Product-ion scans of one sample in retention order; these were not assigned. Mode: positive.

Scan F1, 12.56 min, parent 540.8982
strong (over 40%): 200.954 | medium (10 to 40%): 129.993, 135.004, 158.967, 159.038, 202.957, 217.105, 250.165, 265.959, 268.882, 270.978, 290.899, 332.846, 340.900, 353.859, 406.922, 443.280, 523.415, 538.331 | weak (up to 10%): 134.026, 203.065, 269.130

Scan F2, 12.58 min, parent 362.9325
strong (over 40%): 91.057, 109.065, 123.092, 149.121, 158.964, 212.056, 226.948, 232.057, 240.059, 242.056 | medium (10 to 40%): 90.978, 160.967, 173.047, 179.142, 181.081, 227.967, 229.765, 230.061, 293.089, 305.059, 305.132, 361.216

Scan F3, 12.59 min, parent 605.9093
strong (over 40%): 200.952, 226.953, 265.961 | medium (10 to 40%): 129.996, 135.005, 144.997, 158.962, 195.036, 197.977, 218.918, 242.930, 310.919, 329.258, 336.926, 351.158, 404.921, 437.188, 446.904, 488.825, 497.053, 517.373 | weak (up to 10%): 202.992

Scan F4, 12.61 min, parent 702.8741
strong (over 40%): 226.952, 362.930 | medium (10 to 40%): 158.966, 294.940 | weak (up to 10%): 90.977, 132.987, 159.965, 175.037, 198.951, 200.948, 227.963, 228.956, 278.893, 281.209, 321.022, 370.952, 430.911, 449.288, 472.901, 520.819, 633.479, 700.653

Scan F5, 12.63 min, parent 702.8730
strong (over 40%): 226.952 | medium (10 to 40%): 158.968, 294.936, 362.925, 430.911 | weak (up to 10%): 136.112, 205.044, 206.245, 227.956, 229.771, 244.980, 266.067, 270.995, 297.075, 335.192, 363.926, 445.726, 450.829, 469.924, 472.900, 480.871, 640.843

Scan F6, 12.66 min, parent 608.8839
strong (over 40%): 200.953 | medium (10 to 40%): 129.988, 135.003, 158.967, 226.954, 228.948, 265.964, 270.981, 310.941, 336.933, 363.915 | weak (up to 10%): 171.069, 201.951, 255.237, 320.192, 335.145, 387.210, 448.829, 472.915, 525.225, 605.405, 607.382

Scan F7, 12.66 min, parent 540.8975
strong (over 40%): 200.955 | medium (10 to 40%): 129.990, 135.005, 158.967, 226.952, 539.335 | weak (up to 10%): 123.045, 137.078, 197.976, 201.941, 202.989, 225.056, 252.991, 258.897, 270.985, 301.154, 310.934, 334.027, 336.936, 378.914, 416.850, 464.346

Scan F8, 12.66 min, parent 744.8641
strong (over 40%): 404.915, 472.905 | medium (10 to 40%): 110.069, 158.965, 200.959, 226.955, 228.972, 333.951, 336.925, 362.924, 375.933, 404.961, 406.953, 432.934, 469.926, 540.899, 541.917, 542.944, 608.870, 634.898, 656.904, 676.867

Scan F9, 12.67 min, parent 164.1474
strong (over 40%): 134.099, 135.106 | medium (10 to 40%): 106.068, 120.083, 121.090, 136.112, 146.096, 148.113, 149.122 | weak (up to 10%): 107.075, 118.064, 119.077, 122.056, 122.096, 131.078, 132.081, 133.088, 138.093, 147.106, 150.122, 153.082, 164.144

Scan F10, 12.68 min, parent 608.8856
strong (over 40%): 200.953 | medium (10 to 40%): 162.848, 197.969, 226.951, 265.962, 268.953, 270.976, 318.109, 336.925, 606.866 | weak (up to 10%): 132.989, 135.003, 161.015, 199.986, 203.872, 240.972, 244.977, 266.972, 340.133, 446.900, 484.851, 522.824

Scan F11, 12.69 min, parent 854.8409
strong (over 40%): 158.966, 226.951, 430.917 | medium (10 to 40%): 90.979, 129.993, 226.105, 227.952, 242.927, 243.934, 361.239, 362.925, 375.942, 378.917, 380.946, 401.947, 446.898, 472.891, 514.891, 566.875, 641.856, 642.860, 651.863

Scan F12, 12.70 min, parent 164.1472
strong (over 40%): 134.098, 135.106 | medium (10 to 40%): 120.084, 136.109, 148.113, 149.121, 164.145 | weak (up to 10%): 93.072, 106.067, 107.074, 110.065, 117.071, 118.066, 119.074, 122.100, 131.073, 132.080, 133.070, 136.073, 137.022, 146.094, 150.124

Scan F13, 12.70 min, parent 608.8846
strong (over 40%): 200.953 | medium (10 to 40%): 135.005, 226.951, 265.970, 336.927 | weak (up to 10%): 130.002, 179.073, 197.976, 267.970, 268.941, 268.961, 270.980, 294.943, 306.242, 307.093, 337.927, 404.934, 406.922, 476.979, 514.881, 588.849, 607.287

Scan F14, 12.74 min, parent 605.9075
strong (over 40%): 200.954 | medium (10 to 40%): 90.980, 129.986, 135.010, 158.968, 179.071, 197.978, 200.987, 201.953, 226.954, 265.965, 268.929, 298.921, 329.237, 336.931, 379.919, 515.222, 603.416 | weak (up to 10%): 194.995, 270.979, 434.941, 537.303

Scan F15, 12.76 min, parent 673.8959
strong (over 40%): 200.954 | medium (10 to 40%): 90.977, 106.957, 158.961, 174.961, 198.963, 226.953, 265.961, 311.931, 336.932, 366.893, 398.996, 399.207, 404.916, 436.860, 443.939, 472.900, 488.847, 550.778, 556.828, 620.820, 670.340

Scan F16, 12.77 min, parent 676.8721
strong (over 40%): 336.924, 404.914 | medium (10 to 40%): 158.968, 200.951, 226.947, 265.963, 268.955, 270.981, 294.934, 334.947, 338.971, 362.923, 363.921, 406.962, 439.879, 469.934, 472.893, 474.933, 475.995, 489.867, 540.892, 608.857

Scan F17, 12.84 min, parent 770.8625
strong (over 40%): 226.954, 362.927 | medium (10 to 40%): 294.943, 430.914, 498.896 | weak (up to 10%): 108.088, 227.955, 267.117, 270.980, 338.929, 344.899, 354.909, 363.927, 364.937, 395.142, 433.949, 498.926, 514.810, 566.900, 567.384, 602.849, 701.091

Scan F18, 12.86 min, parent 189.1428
strong (over 40%): 134.098, 149.120 | medium (10 to 40%): 135.104, 136.101, 144.087, 148.118, 158.093, 160.112, 172.116, 174.126 | weak (up to 10%): 134.035, 145.088, 149.941, 150.121, 161.123, 175.147

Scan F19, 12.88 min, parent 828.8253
strong (over 40%): 226.951, 362.927 | medium (10 to 40%): 158.964, 164.148, 200.947, 230.921, 270.981, 295.937, 336.920, 352.896, 366.909, 375.951, 378.901, 417.926, 420.883, 421.900, 430.911, 436.800, 465.206, 488.873, 609.019, 616.813

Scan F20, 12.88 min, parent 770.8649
strong (over 40%): 226.953, 362.925 | medium (10 to 40%): 294.938, 430.910 | weak (up to 10%): 158.968, 199.139, 201.014, 216.930, 227.959, 228.962, 243.937, 296.992, 315.967, 363.938, 367.907, 385.172, 432.953, 498.912, 519.891, 585.851, 632.776, 699.388

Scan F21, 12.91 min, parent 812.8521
strong (over 40%): 150.128 | medium (10 to 40%): 151.132, 158.968, 226.952, 362.922, 469.926, 472.901, 474.939, 540.890, 608.883 | weak (up to 10%): 135.000, 227.958, 265.962, 336.927, 338.970, 349.162, 404.911, 414.869, 634.898, 678.081, 809.568, 810.654

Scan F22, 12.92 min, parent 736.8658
strong (over 40%): 226.952 | medium (10 to 40%): 150.129, 158.958, 227.959, 256.976, 270.972, 294.940, 362.933, 379.910, 420.887, 447.918, 464.989, 473.906, 498.904, 531.886, 532.846, 600.858, 633.218, 666.558, 692.805, 702.846, 702.881

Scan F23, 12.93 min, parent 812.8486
strong (over 40%): 150.128, 226.954 | medium (10 to 40%): 151.132, 158.959, 200.957, 265.959, 270.983, 327.228, 336.931, 404.914, 430.915, 472.905, 473.927, 474.944, 541.897, 582.892 | weak (up to 10%): 152.138, 227.955, 406.938, 446.950, 510.960, 540.898

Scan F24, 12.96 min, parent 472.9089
strong (over 40%): 135.002, 200.950 | medium (10 to 40%): 123.043, 130.973, 136.006, 158.964, 174.955, 198.991, 200.059, 201.076, 226.955, 253.104, 268.130, 270.981, 283.071, 345.098, 432.184, 470.761, 471.325, 471.370 | weak (up to 10%): 198.971, 239.091

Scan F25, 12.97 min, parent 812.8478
strong (over 40%): 150.129, 226.955 | medium (10 to 40%): 135.100, 151.138, 205.009, 362.933, 378.906, 382.311, 406.945, 430.913, 472.900, 473.915, 474.960, 508.928, 540.887, 541.886, 542.925, 570.867, 606.915, 676.860, 744.835 | weak (up to 10%): 270.981

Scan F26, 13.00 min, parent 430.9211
strong (over 40%): 158.966 | medium (10 to 40%): 90.979, 159.971, 226.955 | weak (up to 10%): 160.970, 164.143, 176.975, 227.961, 228.957, 259.111, 261.075, 268.149, 297.082, 311.291, 312.296, 371.182, 400.253, 428.345, 429.235, 429.305

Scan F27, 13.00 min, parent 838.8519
strong (over 40%): 226.953, 362.929, 430.914 | medium (10 to 40%): 135.002, 195.097, 242.935, 294.936, 431.922, 498.903, 499.912, 566.881, 657.724 | weak (up to 10%): 160.966, 194.111, 258.912, 265.958, 296.948, 297.947, 439.133, 570.906, 634.850, 702.870

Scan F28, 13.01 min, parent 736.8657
strong (over 40%): 226.952, 430.903 | medium (10 to 40%): 107.966, 148.001, 158.967, 232.888, 243.941, 260.943, 270.978, 284.909, 294.942, 362.927, 379.131, 446.895, 465.217, 498.899, 533.209, 605.196, 665.574, 666.570, 693.800, 704.382

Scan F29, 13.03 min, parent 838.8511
strong (over 40%): 226.950, 362.925, 430.914, 498.906 | medium (10 to 40%): 158.966, 200.949, 294.939, 363.936, 566.890 | weak (up to 10%): 184.074, 218.921, 227.952, 265.958, 295.940, 364.931, 365.947, 452.977, 462.874, 499.914, 556.878, 626.888, 746.894

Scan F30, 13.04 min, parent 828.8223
strong (over 40%): 226.952 | medium (10 to 40%): 130.991, 158.964, 165.149, 291.184, 353.915, 362.951, 404.980, 420.885, 421.905, 430.909, 488.872, 489.872, 498.896, 540.897, 556.856, 557.882, 558.861, 624.846, 685.333, 692.206, 694.056

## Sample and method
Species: Acropora yongei
Mass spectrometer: maXis
Preparation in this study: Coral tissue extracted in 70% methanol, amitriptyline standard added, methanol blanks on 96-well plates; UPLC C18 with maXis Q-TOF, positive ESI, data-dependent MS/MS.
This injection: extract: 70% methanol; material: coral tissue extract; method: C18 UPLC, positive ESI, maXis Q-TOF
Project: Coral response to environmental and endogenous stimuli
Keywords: coral, bleaching, growth, ontogeny
